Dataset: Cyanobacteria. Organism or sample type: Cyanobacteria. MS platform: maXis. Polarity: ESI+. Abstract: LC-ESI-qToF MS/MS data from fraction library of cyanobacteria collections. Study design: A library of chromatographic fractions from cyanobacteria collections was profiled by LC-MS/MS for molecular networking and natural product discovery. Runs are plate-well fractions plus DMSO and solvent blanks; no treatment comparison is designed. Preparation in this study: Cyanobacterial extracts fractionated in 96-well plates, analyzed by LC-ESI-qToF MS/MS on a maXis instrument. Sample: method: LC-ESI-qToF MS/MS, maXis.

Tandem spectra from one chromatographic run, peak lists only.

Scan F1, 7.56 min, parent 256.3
[(107.2, 5) (108.8, 6) (116.1, 8) (121.3, 5) (131.1, 5) (139.1, 5) (144.1, 6) (147.1, 5) (147.8, 5) (156.5, 6) (158.9, 5) (165.9, 5) (199.5, 5) (213.9, 5) (217.6, 6) (228.0, 5) (256.3, 100) (256.3, 5)]

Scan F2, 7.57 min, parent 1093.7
[(226.9, 6) (247.2, 5) (432.3, 5) (466.8, 5) (525.4, 5) (558.2, 6) (558.4, 100) (558.6, 6) (559.4, 22) (559.4, 10) (560.4, 12) (745.2, 6) (749.3, 6) (799.3, 6) (856.6, 6) (971.8, 6) (1007.0, 6) (1029.7, 7)]

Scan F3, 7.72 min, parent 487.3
[(172.0, 8) (186.9, 7) (202.8, 7) (215.1, 10) (220.9, 7) (287.1, 8) (288.9, 12) (311.9, 7) (347.2, 11) (348.2, 7) (416.7, 7) (417.2, 10) (420.3, 10) (441.5, 9) (464.7, 8) (485.3, 18) (485.3, 18) (487.4, 100)]

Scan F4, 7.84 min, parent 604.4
[(235.1, 3) (306.2, 6) (307.2, 4) (348.2, 4) (353.3, 3) (400.3, 4) (428.3, 22) (428.3, 3) (429.3, 12) (460.3, 7) (461.0, 3) (461.3, 5) (572.4, 3) (573.4, 4) (573.4, 4) (587.3, 3) (602.4, 4) (604.4, 100)]

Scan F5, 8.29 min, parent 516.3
[(202.2, 8) (227.0, 8) (235.1, 10) (362.3, 28) (372.5, 8) (398.3, 73) (399.3, 25) (400.3, 21) (472.9, 8) (475.4, 7) (480.3, 100) (481.3, 23) (482.3, 23) (483.3, 8) (488.4, 8) (516.3, 27) (516.3, 16) (516.4, 9)]

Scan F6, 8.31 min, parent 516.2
[(143.1, 6) (159.0, 5) (293.2, 5) (363.3, 8) (373.4, 5) (379.9, 5) (386.1, 6) (398.3, 100) (399.3, 25) (400.3, 25) (401.3, 11) (434.3, 6) (480.3, 71) (481.3, 32) (482.3, 37) (483.3, 10) (516.3, 51) (516.4, 12)]

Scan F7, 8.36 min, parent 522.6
[(183.2, 9) (288.9, 10) (353.1, 8) (385.2, 9) (400.3, 14) (401.3, 8) (408.2, 10) (409.8, 9) (424.9, 8) (445.3, 10) (482.3, 9) (483.3, 10) (516.3, 10) (518.3, 10) (519.3, 11) (520.3, 10) (522.5, 9) (522.6, 100)]

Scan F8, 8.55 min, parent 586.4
[(189.8, 8) (208.9, 7) (227.0, 12) (289.3, 6) (362.9, 6) (416.8, 7) (437.3, 6) (442.3, 6) (443.3, 10) (460.3, 6) (510.9, 7) (516.3, 6) (563.5, 7) (582.9, 6) (583.3, 6) (583.8, 6) (583.9, 7) (586.4, 100)]

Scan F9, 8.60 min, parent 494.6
[(211.2, 10) (220.9, 7) (227.0, 9) (242.3, 8) (243.3, 7) (261.1, 9) (288.9, 22) (289.9, 9) (315.6, 8) (360.9, 8) (402.8, 7) (411.9, 7) (449.2, 8) (459.7, 11) (474.3, 8) (492.3, 8) (494.6, 100) (494.9, 8)]

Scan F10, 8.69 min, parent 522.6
[(182.1, 8) (227.0, 10) (230.7, 7) (249.7, 8) (252.2, 9) (321.9, 7) (355.1, 7) (383.2, 7) (438.2, 7) (442.5, 8) (464.5, 7) (471.1, 9) (489.8, 8) (496.8, 7) (498.5, 13) (507.5, 7) (519.3, 7) (522.6, 100)]

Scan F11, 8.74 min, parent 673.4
[(77.0, 8) (226.0, 8) (226.9, 12) (345.1, 9) (362.3, 9) (387.1, 7) (418.6, 11) (434.9, 9) (524.7, 8) (544.8, 7) (558.8, 7) (564.8, 8) (618.4, 9) (628.8, 8) (630.5, 8) (659.3, 8) (670.4, 9) (673.5, 100)]

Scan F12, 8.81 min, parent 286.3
[(62.5, 5) (97.8, 6) (131.1, 7) (149.1, 7) (154.5, 6) (158.2, 6) (209.1, 5) (216.7, 5) (220.9, 7) (237.9, 6) (238.2, 10) (261.9, 6) (269.9, 6) (273.2, 7) (283.2, 5) (284.3, 100) (286.2, 5) (286.3, 49)]
